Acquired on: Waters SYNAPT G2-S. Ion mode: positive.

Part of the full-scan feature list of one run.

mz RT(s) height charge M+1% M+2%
430.912 711 4.3e2 - - -
365.139 711 3.2e2 - - -
210.192 711 2.6e2 - - -
163.099 711 2.2e2 - - -
118.065 711 2.1e2 - - -
313.233 711 2.0e2 - - -
326.376 711 1.8e2 - - -
123.056 713 2.9e2 - - -
239.086 713 1.3e2 - - -
125.082 718 7.9e2 - - -
313.086 718 4.0e2 - - -
230.248 718 3.4e2 - - -
265.252 718 2.7e2 - - -
669.458 718 1.9e2 - - -
566.887 718 1.9e2 - - -
139.098 718 1.5e2 - - -
165.051 718 1.4e2 - - -
462.858 720 3.4e2 - - -
136.063 720 2.1e2 - - -
414.270 720 1.8e2 - - -
373.219 720 1.7e2 - - -
178.133 720 1.4e2 - - -
325.201 720 1.4e2 - - -
216.125 720 1.3e2 - - -
123.044 720 1.2e2 - - -
271.189 721 3.4e2 - - -
273.148 721 3.3e2 - - -
138.103 721 3.1e2 - - -
261.110 721 2.8e2 - - -
182.058 721 2.0e2 - - -
121.040 721 1.9e2 - - -
143.041 721 1.9e2 - - -
213.145 721 1.5e2 - - -
246.081 721 1.4e2 - - -
313.162 721 1.2e2 - - -
235.169 724 8.8e2 - - -
352.895 724 2.4e2 - - -
666.818 724 2.3e2 - - -
215.088 724 1.9e2 - - -
150.102 724 1.9e2 - - -
650.851 724 1.6e2 - - -
315.136 724 1.6e2 - - -
357.147 728 4.8e2 - - -
317.121 728 4.5e2 - - -
436.855 728 2.8e2 - - -
125.090 728 2.4e2 - - -
110.009 728 2.2e2 - - -
210.154 728 1.5e2 - - -
182.190 728 9.8e1 - - -
631.110 731 9.8e2 1 57 27
349.035 731 6.0e2 - - -
273.095 731 4.4e2 - - -
257.137 731 4.1e2 - - -
375.214 731 3.8e2 - - -
108.081 731 2.4e2 - - -
478.832 731 1.9e2 - - -
136.049 731 1.8e2 - - -
373.118 731 1.8e2 - - -
251.158 731 1.3e2 - - -
249.048 731 9.3e1 - - -
166.097 736 2.9e2 - - -
177.113 736 2.7e2 - - -
290.075 736 2.3e2 - - -
227.153 736 2.1e2 - - -
384.842 736 1.7e2 - - -
252.876 736 1.6e2 - - -
431.197 736 1.0e2 - - -
243.121 739 3.7e2 - - -
394.875 739 3.0e2 - - -
332.330 739 3.0e2 - - -
248.871 739 2.1e2 - - -
153.114 739 1.7e2 - - -
147.092 739 1.7e2 - - -
335.122 739 1.3e2 - - -
175.018 739 1.2e2 - - -
313.076 743 9.9e2 - - -
291.111 743 6.9e2 - - -
707.127 743 4.1e2 - - -
268.263 743 1.7e2 - - -
274.170 743 1.4e2 - - -
705.125 745 5.1e2 - - -
686.200 745 4.2e2 1 44 -
109.076 745 3.8e2 - - -
136.112 745 3.2e2 - - -
291.156 745 2.5e2 - - -
343.293 745 2.3e2 - - -
218.110 745 2.0e2 - - -
377.121 745 1.4e2 - - -
684.199 749 7.4e2 - - -
706.132 749 3.9e2 - - -
227.125 749 3.4e2 - - -
334.061 749 3.4e2 - - -
368.870 749 3.1e2 - - -
207.031 749 2.1e2 - - -
335.059 749 2.0e2 - - -
233.078 749 2.0e2 - - -
125.071 749 1.8e2 - - -
329.227 749 1.2e2 - - -
410.853 749 1.0e2 - - -
301.141 751 3.2e2 - - -
